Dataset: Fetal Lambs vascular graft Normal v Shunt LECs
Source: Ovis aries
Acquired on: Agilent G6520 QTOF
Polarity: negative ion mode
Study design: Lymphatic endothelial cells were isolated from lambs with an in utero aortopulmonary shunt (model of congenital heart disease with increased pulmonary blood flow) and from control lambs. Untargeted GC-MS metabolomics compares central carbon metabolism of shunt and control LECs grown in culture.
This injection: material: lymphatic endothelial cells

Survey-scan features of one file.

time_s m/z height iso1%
1229 473.849 1.4e3 -
1229 170.833 1.2e3 -
1229 338.899 9.4e2 -
1229 348.838 8.3e2 -
1229 473.256 8.2e2 -
1230 176.930 8.2e2 -
1231 337.898 1.5e3 -
1231 291.199 8.7e2 -
1231 284.271 8.1e2 -
1232 325.183 8.8e2 -
1235 284.266 8.2e2 -
1236 300.998 1.3e3 -
1236 424.841 9.2e2 -
1236 136.872 8.6e2 -
1236 552.815 8.3e2 -
1237 396.217 9.1e2 -
1239 216.924 1.2e3 -
1239 691.973 1.1e3 -
1239 256.237 1.0e3 -
1239 198.956 9.6e2 -
1240 438.859 1.3e3 -
1241 193.028 1.6e3 -
1241 350.845 8.6e2 -
1242 407.278 1.3e3 -
1242 122.966 8.3e2 -
1243 223.021 1.5e3 -
1243 161.003 8.6e2 -
1244 138.941 8.9e2 -
1247 1062.018 8.1e2 -
1249 434.879 1.2e3 -
1249 286.911 1.0e3 -
1250 432.894 8.1e2 -
1251 276.943 1.5e3 -
1251 436.862 1.3e3 -
1251 294.887 9.9e2 -
1252 407.275 9.6e2 -
1253 265.034 1.2e3 -
1253 250.018 1.0e3 -
1253 170.833 9.6e2 -
1254 196.880 1.4e3 -
1254 406.861 8.5e2 -
1254 176.927 8.5e2 -
1255 410.854 1.5e3 -
1255 256.236 1.1e3 -
1255 264.031 9.5e2 -
1255 500.857 8.4e2 -
1255 457.834 8.2e2 -
1256 396.214 9.0e2 -
1257 997.009 8.1e2 -
1258 274.881 1.2e3 -
1258 209.005 1.1e3 -
1258 280.235 9.2e2 -
1258 434.872 9.0e2 -
1259 176.980 8.3e2 -
1262 282.251 1.1e3 -
1262 250.021 1.0e3 -
1262 305.216 9.1e2 -
1262 446.885 8.9e2 -
1263 186.975 1.0e3 -
1263 458.827 8.4e2 -
1264 291.203 8.4e2 -
1264 447.273 8.2e2 -
1265 252.903 1.2e3 -
1265 300.996 1.1e3 -
1265 536.807 1.0e3 -
1265 552.814 9.8e2 -
1265 277.207 8.0e2 -
1266 254.901 1.6e3 26
1266 252.907 1.0e3 -
1266 278.946 1.0e3 -
1266 443.255 8.9e2 -
1266 473.269 8.0e2 -
1267 430.834 9.5e2 -
1267 581.363 8.1e2 -
1267 533.814 8.0e2 -
1268 234.922 1.2e3 -
1268 577.817 9.5e2 -
1268 158.919 8.6e2 -
1269 138.941 8.7e2 -
1270 286.914 9.5e2 -
1270 138.937 9.5e2 -
1271 436.853 1.4e3 -
1271 218.922 9.5e2 -
1272 196.877 1.4e3 -
1273 122.967 1.2e3 -
1273 251.017 1.1e3 -
1274 218.925 8.8e2 -
1275 498.876 8.1e2 -
1275 319.227 8.0e2 -
1276 252.899 1.1e3 -
1276 233.043 1.0e3 -
1276 301.000 8.3e2 -
1277 408.860 1.4e3 -
1277 223.022 1.4e3 -
1277 176.928 1.1e3 -
1277 294.886 9.5e2 -
1277 416.804 8.6e2 -
1279 186.973 1.2e3 -
1279 691.979 8.8e2 31
1280 293.888 1.2e3 -
